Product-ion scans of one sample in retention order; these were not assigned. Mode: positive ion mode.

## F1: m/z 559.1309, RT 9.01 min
83.0838 5
158.9613 5
301.2117 10
519.3030 8
557.4121 7
559.1304 100

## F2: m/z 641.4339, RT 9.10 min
171.1001 3
211.0934 7
283.2647 15
311.2948 11
312.2984 3
455.3322 3
638.4460 3
638.6064 4
639.3313 3
639.4193 12
639.6198 3
641.4362 100

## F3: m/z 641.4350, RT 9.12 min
121.1004 2
125.0935 2
137.0577 2
171.1002 2
211.0942 5
227.1273 4
283.2639 6
284.2670 3
311.2990 5
312.2967 2
319.1505 2
397.2245 3
415.2328 2
455.3376 3
638.4410 2
638.5961 2
639.4254 7
641.4351 100

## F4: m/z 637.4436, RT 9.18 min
283.2663 26
311.2935 37
312.3019 14
364.9643 10
593.3887 9
634.4750 12
635.4316 28
637.4417 100

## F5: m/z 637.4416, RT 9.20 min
123.0425 10
211.0931 14
283.2636 71
311.2952 49
329.1594 8
634.4484 16
635.4294 34
637.4423 100

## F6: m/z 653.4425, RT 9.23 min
211.0944 20
297.2689 4
353.2702 3
465.3369 8
466.3482 5
609.4498 7
650.4437 7
651.4275 19
653.4430 100

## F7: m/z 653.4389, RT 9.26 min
193.1223 5
211.0939 15
465.3362 6
609.4520 7
650.4454 8
651.4311 24
653.4373 100

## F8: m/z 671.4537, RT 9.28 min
216.9195 5
283.2663 5
311.2916 6
312.2990 6
483.3466 11
668.4462 10
668.6295 5
669.4203 7
669.4626 11
671.4516 100

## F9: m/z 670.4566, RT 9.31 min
140.0679 4
206.8965 5
283.2695 6
311.2950 8
312.2973 7
401.2324 3
483.3511 4
484.3493 3
667.4506 13
668.4610 3
668.6367 4
670.4538 100

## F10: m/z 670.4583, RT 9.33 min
105.0695 1
140.0707 2
165.0531 2
197.0797 2
223.0953 2
283.2627 3
311.2950 9
312.3014 3
353.1876 2
401.2303 1
667.4570 1
667.6385 1
668.4136 2
668.4522 2
668.6270 2
670.4568 100

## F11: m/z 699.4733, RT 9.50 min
184.0732 6
311.2971 6
312.2961 4
387.2458 7
401.2380 9
696.4266 6
697.4492 5
699.4764 100

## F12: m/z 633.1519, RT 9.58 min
73.0478 2
158.9644 2
211.0967 2
270.9771 2
285.0095 3
299.0617 3
300.0637 3
301.0635 5
329.2408 3
343.0157 3
355.0703 4
356.0735 7
357.0720 10
361.0291 2
630.4466 4
631.3228 2
631.4515 7
633.1517 100

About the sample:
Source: Homo sapiens
Mass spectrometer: maXis
Study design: Human fecal samples analysed by untargeted LC-MS metabolomics.
Preparation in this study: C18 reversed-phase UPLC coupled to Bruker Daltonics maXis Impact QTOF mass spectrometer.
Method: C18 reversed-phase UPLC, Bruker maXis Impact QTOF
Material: feces
Title: ONR - Human- QTOF
MassIVE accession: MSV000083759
